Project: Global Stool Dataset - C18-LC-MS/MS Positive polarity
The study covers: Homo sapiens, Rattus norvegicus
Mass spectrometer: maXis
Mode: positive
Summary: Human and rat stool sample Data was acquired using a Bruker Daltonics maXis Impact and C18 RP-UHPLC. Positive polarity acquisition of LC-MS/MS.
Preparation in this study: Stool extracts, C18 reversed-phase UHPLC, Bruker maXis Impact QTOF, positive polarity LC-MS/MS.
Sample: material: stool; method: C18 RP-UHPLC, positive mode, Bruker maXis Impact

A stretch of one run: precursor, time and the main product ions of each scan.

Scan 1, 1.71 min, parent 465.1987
abundant, >33%	116.069	120.079	136.075
less abundant, 8-33%	96.962	127.048	130.052	148.055	152.052	153.064	159.077	163.041	166.082	170.076	171.079	173.128	179.961	186.086	187.067	189.082	191.081	201.117	203.144	205.084	211.137	217.138	218.081	223.151	231.088	262.110	289.122	294.160	304.122	350.145	420.063	447.175	465.194

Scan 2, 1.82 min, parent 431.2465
abundant, >33%	187.144	217.117
less abundant, 8-33%	101.072	110.071	116.070	132.078	132.101	142.120	159.074	171.076	171.111	181.060	183.149	187.075	191.114	195.073	197.128	198.091	199.072	201.123	202.090	203.102	215.139	216.142	218.117	219.134	229.153	264.117
low abundance, <8%	137.078	163.038	169.097	210.074	211.149	270.146	271.126	287.131

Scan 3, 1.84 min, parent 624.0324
abundant, >33%	622.028
less abundant, 8-33%	540.005
low abundance, <8%	475.993	477.988	558.016	624.032

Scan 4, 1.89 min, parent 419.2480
abundant, >33%	173.128	201.124
less abundant, 8-33%	116.073	117.063	127.086	132.082	135.080	141.103	143.121	148.061	155.082	159.089	160.095	163.040	169.097	171.116	175.118	179.049	183.115	187.071	187.109	195.011	197.129	202.125	203.096	213.122	215.086	219.135	229.152	239.095	288.154	337.123	337.184	378.237	386.148	398.269

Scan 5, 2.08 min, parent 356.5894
abundant, >33%	163.039
less abundant, 8-33%	117.032	135.044	145.027	164.042
low abundance, <8%	120.082	129.102	141.103	152.107	155.083	157.092	182.049	183.111	195.112	215.089	228.132	262.136	297.109

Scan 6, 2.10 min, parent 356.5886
abundant, >33%	163.038
less abundant, 8-33%	117.032	135.044	145.027	164.043
low abundance, <8%	107.048	110.071	130.061	132.082	136.047	146.028	181.136	182.053	183.115	196.144	200.137	214.105	215.142	340.761

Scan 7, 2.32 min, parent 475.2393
abundant, >33%	102.054	129.102	141.101	187.109	201.122	229.120	244.126	247.128	252.137	295.169	356.924	358.168
less abundant, 8-33%	132.103	136.074	147.077	148.058	171.081	181.059	183.114	195.117	196.108	199.067	207.116	211.107	214.114	217.082	243.116	268.146	272.168	275.127	281.153	300.125	302.130	312.152	314.068	440.215

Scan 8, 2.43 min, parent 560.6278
abundant, >33%	163.038	173.093	254.160	314.169	382.216
less abundant, 8-33%	112.087	145.030	166.087	169.059	177.052	187.109	198.125	201.121	220.124	225.097	226.155	229.152	230.112	244.128	252.133	270.143	283.139	287.132	337.192	348.170	355.694	362.845	363.177	365.183	368.190	369.686	373.861	374.196	383.219	468.242	546.293

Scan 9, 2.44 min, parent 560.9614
abundant, >33%	163.039	230.114	362.848	369.684	374.195	382.214
less abundant, 8-33%	101.069	120.079	135.047	156.077	159.115	172.070	177.051	201.122	217.118	220.125	229.090	229.154	231.095	244.129	252.134	254.159	268.141	270.146	283.144	298.144	314.169	347.173	350.193	367.197	368.190	373.856	380.231	383.221	493.246	496.261

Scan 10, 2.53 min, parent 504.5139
abundant, >33%	110.071	115.085	116.070	120.081	129.102	139.086	141.102	155.080	157.096	163.037	167.115	169.097	173.127	181.095	185.091	186.123	195.112	198.124	199.105	201.121	217.117	226.118	263.142	268.129	283.139	286.138	326.179	468.258	502.277
less abundant, 8-33%	127.087	177.053	240.101	242.113	397.223	451.227	478.243

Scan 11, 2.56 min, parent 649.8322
abundant, >33%	120.081	126.055	163.039	169.130	226.114	240.098	270.143	271.152	357.151	367.196	382.218	458.213	464.239	466.738	639.350
less abundant, 8-33%	110.073	147.076	173.093	213.122	216.116	229.092	246.117	263.139	268.130	287.124	295.111	300.192	323.207	341.181	342.135	404.209	467.244	515.280	515.770	554.298	561.308

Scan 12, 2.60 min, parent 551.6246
abundant, >33%	116.069	129.099	163.037	304.101	322.111	380.227	418.189
less abundant, 8-33%	110.071	120.082	127.048	140.083	145.029	156.074	159.089	164.047	186.084	186.121	191.080	197.132	221.124	226.116	235.081	244.123	283.172	337.692	344.170	372.179	377.072	382.217	389.188	417.187	425.712	429.063	451.741	468.179	495.285

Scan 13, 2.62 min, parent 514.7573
abundant, >33%	110.068	115.086	163.038	169.094	187.107	192.099	201.122	215.135	226.115	237.128	239.123	245.091	270.104	283.172	323.172	358.167	380.189	513.196
less abundant, 8-33%	120.081	126.054	127.085	129.101	144.068	187.144	198.120	225.117	229.115	249.082	283.140	311.134	313.151	341.146	343.196	362.152	381.230	451.252

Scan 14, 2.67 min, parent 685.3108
abundant, >33%	217.117
less abundant, 8-33%	155.079	163.038	199.104	218.122	340.202	683.339
low abundance, <8%	116.071	120.077	125.058	126.062	129.100	171.077	177.054	193.096	204.091	213.123	225.136	226.081	244.126	252.142	264.095	286.153	295.096	314.130	330.198	341.212	380.198	384.196	395.148	440.215	504.274	507.793	509.213	515.238	564.229

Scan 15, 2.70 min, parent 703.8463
abundant, >33%	189.086	618.793	619.294
less abundant, 8-33%	126.054	127.086	129.102	143.083	143.116	155.081	163.038	171.075	171.112	186.122	201.121	217.115	226.117	244.126	268.128	284.156	302.164	323.181	339.162	374.200	396.185	398.203	445.236	474.257	533.754	548.271	556.267	557.262	566.303	619.800	620.294	653.319	654.320

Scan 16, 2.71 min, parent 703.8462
abundant, >33%	129.101	143.116	171.076	189.086	339.166	618.793	619.294
less abundant, 8-33%	127.084	130.108	141.102	155.080	163.040	171.114	186.124	190.089	195.111	217.115	226.117	229.154	268.127	302.167	311.168	317.180	341.177	368.188	371.159	396.188	397.180	421.206	493.233	525.229	533.761	534.263	619.795	653.326	654.325

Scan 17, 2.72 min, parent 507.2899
abundant, >33%	129.100	141.101	169.097	201.123	244.166	263.139	341.216
less abundant, 8-33%	114.052	116.070	120.079	127.085	141.068	142.104	147.076	151.086	155.084	163.039	171.075	173.129	183.109	183.147	187.111	197.091	213.121	215.135	226.118	244.127	255.149	266.149	282.107	285.157	308.128	316.158	337.183	378.183	505.268

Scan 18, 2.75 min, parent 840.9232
abundant, >33%	204.086	244.127	380.228	468.182
less abundant, 8-33%	116.073	126.053	138.054	147.074	163.036	177.053	186.081	195.067	205.097	213.128	226.081	226.118	243.109	245.072	274.100	283.129	283.174	292.103	312.130	340.128	349.188	357.148	358.149	366.139	374.173	477.284	485.209	526.301	767.345	768.335	777.896	817.440

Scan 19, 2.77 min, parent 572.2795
abundant, >33%	156.076	187.106
less abundant, 8-33%	110.071	116.069	129.100	143.116	145.058	157.079	159.074	171.075	185.090	188.105	189.085	198.087	199.110	201.125	213.086	215.139	227.100	229.149	230.113	243.134	254.148	255.145	259.104	286.139	302.134	360.150	387.186	443.224	473.229	481.238	520.257	572.278
low abundance, <8%	141.064	332.155

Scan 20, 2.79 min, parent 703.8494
abundant, >33%	171.076	189.087	618.797	619.297
less abundant, 8-33%	129.101	143.081	143.118	169.096	186.123	190.088	226.118	257.160	268.127	311.171	339.165	368.192	396.187	397.174	493.239	533.758	534.266	556.272	619.794	653.325
low abundance, <8%	127.087	141.101	155.081	171.112	284.163	300.118	317.179	340.167	374.201	421.202	445.241	654.326

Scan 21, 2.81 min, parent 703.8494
abundant, >33%	129.102	189.087	618.795	619.295
less abundant, 8-33%	127.086	141.101	143.081	143.117	155.081	169.097	171.077	186.122	190.090	226.120	268.129	285.155	300.119	311.171	317.180	339.166	368.191	396.187	397.175	468.208	533.761	534.263	556.271	619.801	653.323
low abundance, <8%	130.106	257.162	283.138	343.162	374.201	421.205	654.326

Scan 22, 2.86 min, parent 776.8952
abundant, >33%	129.101	155.081	226.082	243.109	244.165	283.101	283.138	283.175	340.126	357.149	380.228	398.239	451.155	468.185	469.190	477.284	485.211	486.208	495.294	496.298	565.233	592.345	689.393	776.902
less abundant, 8-33%	195.112	226.117	243.140	295.103	312.126	374.182	380.185	394.164	452.156	543.289	574.336	768.894

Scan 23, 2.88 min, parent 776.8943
abundant, >33%	116.070	155.082	172.071	195.115	204.082	226.116	243.104	283.175	295.105	312.134	339.146	340.124	357.149	374.179	380.228	381.233	467.199	468.184	477.275	485.207	495.293	496.289	497.208	574.331	592.344	689.395	690.408	767.343	767.896	776.888
less abundant, 8-33%	154.063	168.067	238.070	286.115	340.162	749.338

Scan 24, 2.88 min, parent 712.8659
abundant, >33%	129.100	163.040	169.099	213.122	217.071	245.111	246.118	283.060	284.066	325.071	325.186	337.185	341.217	380.230	505.276	592.338
less abundant, 8-33%	126.055	155.081	183.147	186.122	195.112	226.118	229.089	240.098	252.134	256.128	283.133	295.103	311.170	326.076	394.163	432.210	496.293	498.282	689.396	711.340

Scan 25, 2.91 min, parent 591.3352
abundant, >33%	141.102	169.096	337.185	341.218
less abundant, 8-33%	110.072	115.083	120.081	126.055	142.105	170.099	195.113	201.122	212.137	215.137	217.080	231.059	240.134	244.165	263.139	266.150	277.119	309.191	316.161	332.106	338.183	342.220	352.147	359.205	363.198	423.246	445.201	505.274	509.303	510.308	516.244	520.238

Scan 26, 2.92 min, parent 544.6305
abundant, >33%	115.086	126.055	127.086	155.081	167.117	195.111	198.123	226.118	266.113	283.140	466.277	481.269	529.797	530.295
less abundant, 8-33%	98.059	129.101	156.082	158.091	168.076	169.061	177.053	186.087	238.116	252.134	267.115	284.144	349.184	352.199	369.222	380.193	449.246	472.262	473.267	481.767	521.285	521.786

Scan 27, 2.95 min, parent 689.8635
abundant, >33%	115.087	126.053	155.083	167.115	195.112	201.120	202.084	213.124	217.121	226.120	263.140	266.114	283.137	302.133	346.161	363.161	380.187	403.212	452.242	500.274	549.802	689.869
less abundant, 8-33%	127.084	133.058	227.100	244.127	252.133	259.106	311.136	340.147	359.124	404.231	548.796	584.339	671.339	687.324

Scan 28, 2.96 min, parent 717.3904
abundant, >33%	169.097	213.123	337.185	505.277	717.391
less abundant, 8-33%	116.069	126.053	127.086	141.100	147.078	168.064	185.090	189.088	212.134	214.127	217.120	223.157	226.116	244.131	245.079	258.144	266.148	274.092	283.138	283.173	288.140	309.188	338.192	381.209	382.210	399.192	408.229	434.241	549.302	714.386	715.378

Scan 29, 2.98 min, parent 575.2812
abundant, >33%	116.070	129.104	143.119	171.077	171.110	173.129	181.064	185.055	186.089	187.105	201.123	217.081	226.116	245.077	256.085	283.140	284.127	285.157	301.148	311.172	314.170	339.169	396.189	471.220	481.243	509.237
less abundant, 8-33%	110.072	120.079	174.131	187.069	187.143	197.104	197.126	262.136	363.180	454.193

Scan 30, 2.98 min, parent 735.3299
abundant, >33%	347.155
less abundant, 8-33%	130.066	136.077	138.055	157.096	185.092	197.127	250.101	254.114	260.136	272.128	288.131	289.142	348.158	389.183	401.203	430.188	448.203	732.341
low abundance, <8%	126.055	129.102	147.073	155.081	163.038	169.133	175.071	186.087	199.107	226.117	274.089	311.129	312.147	338.680	468.215	733.335	735.325

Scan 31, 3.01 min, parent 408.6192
abundant, >33%	110.070	116.070	120.081	124.087	129.102	136.076	147.111	150.100	169.133	173.094	173.128	181.133	185.131	197.126	197.166	200.138	201.122	203.103	209.098	215.135	223.104	230.137	233.164	238.120	244.163	271.138	294.143	323.197	355.266	363.267	363.768	369.165
less abundant, 8-33%	122.072	130.048	225.097	332.910

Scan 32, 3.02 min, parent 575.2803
abundant, >33%	143.081	143.116	171.076	171.111	173.129	197.095	200.139	217.081	228.133	268.126	284.125	285.154	301.150	339.165	396.189	471.217	481.240	509.235	510.238
less abundant, 8-33%	115.085	127.086	130.048	155.082	201.122	215.140	217.115	226.119	229.120	231.096	243.133	244.095	245.110	248.122	311.172	316.144	410.240

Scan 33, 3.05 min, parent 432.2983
abundant, >33%	110.071	159.092	197.131	200.140	408.956	432.302
less abundant, 8-33%	96.082	113.109	115.086	116.070	120.082	130.084	132.102	141.103	170.057	171.110	173.126	175.073	183.111	183.150	184.116	185.052	185.129	187.109	189.105	201.121	203.065	209.128	211.124	228.133	231.117	249.102	267.136	272.197	409.292	426.300

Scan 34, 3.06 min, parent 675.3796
abundant, >33%	141.101	169.096	337.186	341.219
less abundant, 8-33%	129.101	170.099	201.123	226.118	240.136	244.128	244.165	266.148	309.190	338.187	342.221	423.245	505.273	507.292	507.788	509.305	591.338	673.367	675.374
low abundance, <8%	120.082	126.054	213.126	222.125	227.112	233.131	245.075	339.203	408.218	418.144	508.302	510.306	591.841

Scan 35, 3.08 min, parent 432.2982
abundant, >33%	110.070	116.070	129.097	136.076	141.102	159.091	164.072	170.060	183.112	185.127	187.108	393.943	408.953	432.297
less abundant, 8-33%	102.056	120.078	143.116	159.111	165.105	181.132	183.151	185.163	187.143	189.137	200.139	201.120	209.127	219.135	227.103	244.125	245.090	260.128	264.094	282.183	312.745	341.251

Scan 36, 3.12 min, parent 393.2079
abundant, >33%	393.209
less abundant, 8-33%	216.087
low abundance, <8%	110.071	116.016	120.080	129.103	130.048	136.074	145.063	151.088	155.092	156.080	159.094	165.052	166.087	169.133	171.076	173.130	183.148	185.162	201.096	201.123	215.138	226.117	230.104	231.116	240.086	266.124	267.117	268.086	279.135	300.106	311.079	313.907	363.175	377.164

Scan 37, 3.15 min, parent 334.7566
abundant, >33%	110.072	120.080
less abundant, 8-33%	59.936	118.063	127.042	130.066	135.053	136.077	141.142	142.086	143.115	151.128	160.032	163.122	173.089	173.123	181.104	185.053	191.121	194.027	199.084	215.065	215.118	216.129	222.092	225.087	229.132	229.155	230.116	231.110	233.127	244.093	244.167	250.141	292.102	315.175

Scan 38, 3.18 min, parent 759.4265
abundant, >33%	141.102	169.097	266.150	337.187	341.218
less abundant, 8-33%	170.099	195.112	240.137	244.166	267.152	309.191	338.191	342.224	423.249	434.238	505.277	506.279	507.291	509.307	591.337	591.845	673.366	675.380	675.883	677.401	759.427
low abundance, <8%	222.123	226.154	229.156	245.167	339.197	380.232	408.222	477.278	507.796	711.404

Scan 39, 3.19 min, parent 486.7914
abundant, >33%	199.181	201.123	204.134	216.097	229.119	303.203
less abundant, 8-33%	129.103	147.113	185.165	186.124	188.104	195.077	200.183	213.087	213.160	214.119	227.175	231.098	312.156	327.130	330.166	345.141	381.178	417.246	426.198	444.209
low abundance, <8%	129.066	130.086	169.097	171.075	183.113	185.092	230.121	309.119	315.167	400.218

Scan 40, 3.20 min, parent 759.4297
abundant, >33%	141.102	169.097	266.151	337.186	341.220
less abundant, 8-33%	170.101	240.135	244.165	309.193	310.195	338.191	342.223	408.227	423.249	423.748	434.242	505.275	507.292	507.793	509.309	591.338	591.833	673.367	674.367	675.384	675.883	676.378	677.400	759.430
low abundance, <8%	195.111	229.153	267.153	302.152	477.281	506.279	592.338
